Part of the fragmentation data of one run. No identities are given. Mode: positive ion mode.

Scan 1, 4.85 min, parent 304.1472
[70.0406,100] [137.0420,36] [219.9357,16] [235.1182,3] [304.1491,4]

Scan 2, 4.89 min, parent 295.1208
[70.0405,100] [71.0376,8] [71.0438,15] [127.0123,16] [128.0157,11] [295.1209,11]

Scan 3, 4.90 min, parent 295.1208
[70.0405,100] [71.0376,13] [71.0438,27] [127.0123,13] [128.0157,15] [129.0190,5]

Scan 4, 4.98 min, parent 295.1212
[70.0405,100] [71.0376,8] [71.0439,15] [127.0124,16] [128.0157,11] [219.8586,3] [295.1211,11]

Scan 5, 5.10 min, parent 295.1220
[50.0567,3] [70.0406,100] [71.0375,7] [71.0437,12] [127.0120,15] [128.0153,12] [135.0037,3] [224.8432,5] [224.8638,4] [295.1214,8]

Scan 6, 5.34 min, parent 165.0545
[79.0548,4] [83.0607,1] [95.0493,1] [95.0855,1] [107.0131,1] [107.0493,2] [107.0605,1] [109.0651,2] [122.0363,7] [125.0597,1] [135.0440,1] [148.0870,2] [150.0311,14] [165.0545,100]

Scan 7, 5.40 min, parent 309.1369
[70.0405,100] [71.0375,6] [71.0439,11] [123.0241,47] [127.0126,20] [128.0156,12] [213.0539,7] [224.8662,6] [309.1363,26]

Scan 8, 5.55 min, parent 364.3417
[53.9792,5] [57.0704,13] [62.9823,21] [74.0970,100]

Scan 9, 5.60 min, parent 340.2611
[57.0705,12] [74.0970,100] [98.9845,45] [155.0471,4] [155.1425,4]

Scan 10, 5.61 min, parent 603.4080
[67.0439,5] [94.1178,5] [152.9101,5] [224.8748,12] [257.8250,5] [274.8849,5] [321.3642,6] [561.3545,11] [603.4071,100]

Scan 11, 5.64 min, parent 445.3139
[122.9567,6] [258.2614,6] [279.7895,8] [303.3284,10] [445.3139,100]

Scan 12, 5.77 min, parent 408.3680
[57.0705,12] [74.0969,100] [221.8368,9] [221.8623,15] [364.8606,5]

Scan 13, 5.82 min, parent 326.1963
[68.0006,3] [153.0025,9] [155.0191,19] [171.0138,100] [182.8270,4] [219.0873,4] [221.1014,10] [237.0972,37] [303.1788,18]

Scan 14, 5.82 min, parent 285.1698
[149.0184,6] [153.0031,9] [155.0190,19] [171.0138,100] [194.0297,3] [221.1021,8] [237.0972,17]

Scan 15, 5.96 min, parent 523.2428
[57.0706,17] [74.0971,14] [92.9985,11] [108.1127,10] [126.1409,11] [181.0535,11] [218.1608,19] [218.1861,100] [303.3180,19] [466.3381,11]

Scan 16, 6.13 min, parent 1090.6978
[281.1830,10] [320.2304,17] [365.2518,10] [375.2729,5] [391.2672,47] [392.2444,4] [463.2519,19] [562.3203,4] [590.4144,4] [689.4813,10] [721.4459,39] [760.5184,21] [832.5026,22] [1090.6965,100]

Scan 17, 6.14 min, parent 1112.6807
[286.1135,34] [304.1253,11] [365.2516,16] [387.2361,10] [453.2435,41] [498.2665,57] [516.2766,12] [558.2890,33] [743.4254,7] [756.4794,18] [896.4624,9] [914.4813,10] [1094.6775,17] [1112.6782,100]

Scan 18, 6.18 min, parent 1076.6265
[217.8568,7] [217.8841,12] [320.2314,6] [338.1878,6] [391.2689,7] [409.2241,10] [499.2193,6] [612.2994,8] [725.3914,7] [760.4675,5] [832.4681,5] [850.4592,6] [963.5516,11] [1076.6289,100]

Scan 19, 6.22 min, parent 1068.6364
[86.0971,12] [224.9011,7] [286.1140,9] [289.1509,9] [365.2526,7] [369.1394,7] [370.1436,8] [686.4688,8] [724.4651,5] [725.4644,8] [726.4655,10] [731.4232,7] [1050.6320,27] [1068.6459,100]

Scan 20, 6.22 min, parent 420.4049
[57.0705,11] [74.0970,100]

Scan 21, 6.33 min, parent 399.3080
[60.0377,6] [97.1022,5] [100.0000,5] [158.0599,15] [159.0647,12] [224.8808,6] [224.9017,11] [399.3086,100]

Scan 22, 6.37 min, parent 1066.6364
[224.8842,9] [224.9072,7] [240.7829,5] [275.1320,6] [286.1118,8] [355.1215,7] [365.2509,17] [453.2401,8] [498.2610,8] [698.4716,8] [724.4518,8] [738.4673,20] [1048.6334,22] [1066.6370,100]

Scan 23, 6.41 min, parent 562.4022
[57.0705,11] [74.0970,100] [211.8422,6] [224.8988,13] [236.2573,7] [562.3950,8]

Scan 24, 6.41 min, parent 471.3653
[79.0096,3] [97.0340,3] [303.3095,4] [303.3455,6] [471.3655,100]

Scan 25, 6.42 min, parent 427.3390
[55.9730,4] [80.1112,5] [153.0916,7] [178.7816,4] [213.0946,10] [217.8965,17] [217.9230,41] [303.3145,6] [303.3471,6] [427.3398,100]

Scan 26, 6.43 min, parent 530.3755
[57.0706,11] [74.0970,100] [219.2188,14] [289.0971,4] [345.1608,13] [401.2233,32] [457.2823,6]

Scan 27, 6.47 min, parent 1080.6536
[286.1144,10] [289.1517,11] [303.3283,10] [365.2506,19] [369.1411,11] [453.2455,9] [476.2845,6] [498.2644,8] [698.4825,12] [729.4128,6] [738.4705,24] [1044.6398,6] [1062.6481,25] [1080.6526,100]

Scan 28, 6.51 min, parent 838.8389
[66.0468,5] [87.0989,5] [90.9189,5] [90.9770,48] [158.9641,53] [224.8878,6] [224.9085,9] [226.9516,100] [294.9386,6] [315.7654,6] [362.9249,14] [466.7862,5]

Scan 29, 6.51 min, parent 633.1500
[146.0281,6] [303.3140,10] [303.3464,8] [633.1501,100]

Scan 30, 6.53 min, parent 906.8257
[72.9444,5] [90.9770,56] [147.8890,6] [158.9641,55] [168.9793,5] [224.9019,15] [226.9517,100] [239.2798,6] [303.3262,6] [362.9264,26] [430.9119,10] [562.9402,6] [671.6505,6]

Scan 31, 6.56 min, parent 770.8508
[90.9770,57] [158.9639,54] [219.1673,11] [219.1936,21] [226.9512,100] [307.0184,4] [362.2314,4] [362.9247,9] [543.3172,4]

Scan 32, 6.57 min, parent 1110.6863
[90.9768,10] [158.9635,13] [224.8957,12] [226.9508,47] [289.1494,8] [362.9249,8] [365.2502,12] [366.2544,8] [430.9156,8] [727.5177,7] [767.5065,10] [768.5098,13] [1092.6669,27] [1110.6901,100]

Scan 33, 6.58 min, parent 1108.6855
[224.9049,6] [286.1141,13] [289.1488,9] [365.2516,14] [369.1388,12] [453.2433,9] [476.2870,6] [498.2665,9] [711.4028,6] [726.5114,13] [766.5072,27] [1072.6544,6] [1090.6777,27] [1108.6848,100]

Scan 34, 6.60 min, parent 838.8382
[90.9772,45] [145.0405,3] [158.9640,52] [217.7554,6] [226.9513,100] [303.3068,4] [303.3411,5] [362.9247,18] [367.2118,3] [430.9149,6]

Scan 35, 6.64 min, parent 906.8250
[90.9771,39] [96.8824,5] [103.0555,4] [138.8277,4] [158.9643,49] [198.8926,4] [222.0056,17] [226.9513,100] [234.9962,4] [294.9392,6] [303.3331,5] [362.9244,20] [430.9066,5] [615.0682,5]

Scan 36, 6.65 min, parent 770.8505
[76.1075,3] [90.9770,67] [158.9641,51] [218.9315,34] [226.9513,100] [303.3183,6] [362.9247,11]

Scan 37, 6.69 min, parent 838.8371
[90.9771,45] [116.0796,3] [158.9639,52] [217.9202,40] [226.9515,100] [294.9376,4] [303.3252,5] [304.3746,3] [362.9270,20] [368.2949,4]

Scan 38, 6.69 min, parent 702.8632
[90.9770,69] [158.9640,66] [218.9017,16] [226.9512,100] [362.9260,4]

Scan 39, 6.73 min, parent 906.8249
[68.9721,4] [90.9770,51] [158.9638,54] [226.9263,7] [226.9512,100] [294.9410,6] [331.7411,6] [362.9258,26] [430.9119,9] [635.7861,5]

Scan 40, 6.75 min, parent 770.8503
[90.9770,68] [158.9640,58] [173.9836,3] [217.8376,29] [217.8636,4] [226.9513,100] [303.3233,6] [362.9249,9]

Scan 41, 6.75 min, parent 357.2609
[83.0855,3] [155.8496,3] [218.0215,16] [218.0488,17] [252.9528,3] [271.8946,3] [303.3239,5] [357.2608,100]

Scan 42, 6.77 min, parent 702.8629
[90.9770,74] [158.9639,64] [226.9512,100] [303.3314,6] [362.9248,6]

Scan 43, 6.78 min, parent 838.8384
[77.0123,3] [90.9770,48] [158.9638,48] [219.9559,20] [226.9267,5] [226.9513,100] [294.9348,5] [303.1481,3] [362.9258,20] [430.9090,6] [584.7766,3]

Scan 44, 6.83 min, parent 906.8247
[90.9770,47] [150.1522,3] [158.9639,47] [186.0034,4] [212.9853,3] [226.9513,100] [294.9396,5] [303.3515,4] [362.9268,14] [430.9151,4]

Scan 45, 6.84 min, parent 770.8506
[90.9770,64] [158.9640,58] [217.9742,5] [217.9999,21] [226.9513,100] [294.9388,4] [303.3293,5] [362.9246,10]

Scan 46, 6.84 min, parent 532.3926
[57.0704,13] [74.0970,100] [108.0961,4] [303.3087,5]

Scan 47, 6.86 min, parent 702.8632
[90.9770,71] [158.9640,65] [219.0794,11] [219.1064,4] [226.9512,100] [362.9259,4]

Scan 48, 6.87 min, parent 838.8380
[90.9771,49] [158.9641,51] [224.8947,7] [226.9513,100] [294.9363,4] [362.9268,15] [430.9097,4]

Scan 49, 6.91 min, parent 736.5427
[57.0706,13] [74.0970,100] [90.9769,4] [303.3335,8] [383.1412,3] [439.2004,6] [495.2615,11] [551.3259,6] [607.3855,3]

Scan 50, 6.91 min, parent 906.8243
[90.9770,48] [156.1237,4] [158.9640,57] [165.1419,4] [219.0056,7] [219.0313,23] [226.9513,100] [294.9379,6] [362.9265,19] [430.9109,10] [643.1438,4]

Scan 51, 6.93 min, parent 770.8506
[90.9770,64] [158.9641,59] [226.9513,100] [294.9386,5] [362.9244,10]

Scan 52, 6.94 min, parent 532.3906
[57.0706,7] [74.0970,100] [88.8665,4] [119.1150,5] [177.1536,5] [224.8916,11] [492.7634,5] [501.9107,6] [532.3915,29]

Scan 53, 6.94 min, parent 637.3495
[389.9286,7] [482.0560,5] [489.2587,11] [620.7821,7] [637.3484,100]

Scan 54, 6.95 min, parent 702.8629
[90.9770,71] [158.9639,55] [226.9512,100] [362.9259,4]

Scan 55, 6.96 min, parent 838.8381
[90.9770,49] [158.9641,48] [219.0813,18] [226.9512,100] [303.3176,3] [362.9258,18] [430.9140,4]

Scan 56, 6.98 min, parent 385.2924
[62.8960,5] [87.9042,5] [95.1186,6] [122.0166,6] [206.0447,6] [221.9847,12] [222.0094,11] [385.2922,100]

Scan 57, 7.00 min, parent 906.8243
[90.9770,44] [158.9640,47] [220.1610,19] [226.9512,100] [294.9386,7] [303.3389,5] [362.9266,22] [430.9107,10] [754.7012,4] [811.4637,4]

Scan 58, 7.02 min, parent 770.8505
[90.9770,58] [158.9639,58] [226.9513,100] [303.3100,4] [303.3496,4] [362.9260,11]

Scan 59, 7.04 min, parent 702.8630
[90.9770,67] [158.9640,63] [226.9511,100] [362.9234,5]

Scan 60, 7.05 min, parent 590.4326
[57.0705,15] [74.0970,100] [91.9314,4] [125.1571,4] [209.8013,4] [217.8769,34] [217.9035,8] [251.0457,9] [303.3411,5] [307.1085,12] [363.1714,17] [382.0056,3] [419.2343,6] [590.4268,8]

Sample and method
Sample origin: Bacillus subtilis
Acquired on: Q Exactive HF
Preparation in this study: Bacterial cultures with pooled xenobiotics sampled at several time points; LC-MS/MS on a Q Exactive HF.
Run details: time: time point 3; method: Q Exactive HF
Dataset: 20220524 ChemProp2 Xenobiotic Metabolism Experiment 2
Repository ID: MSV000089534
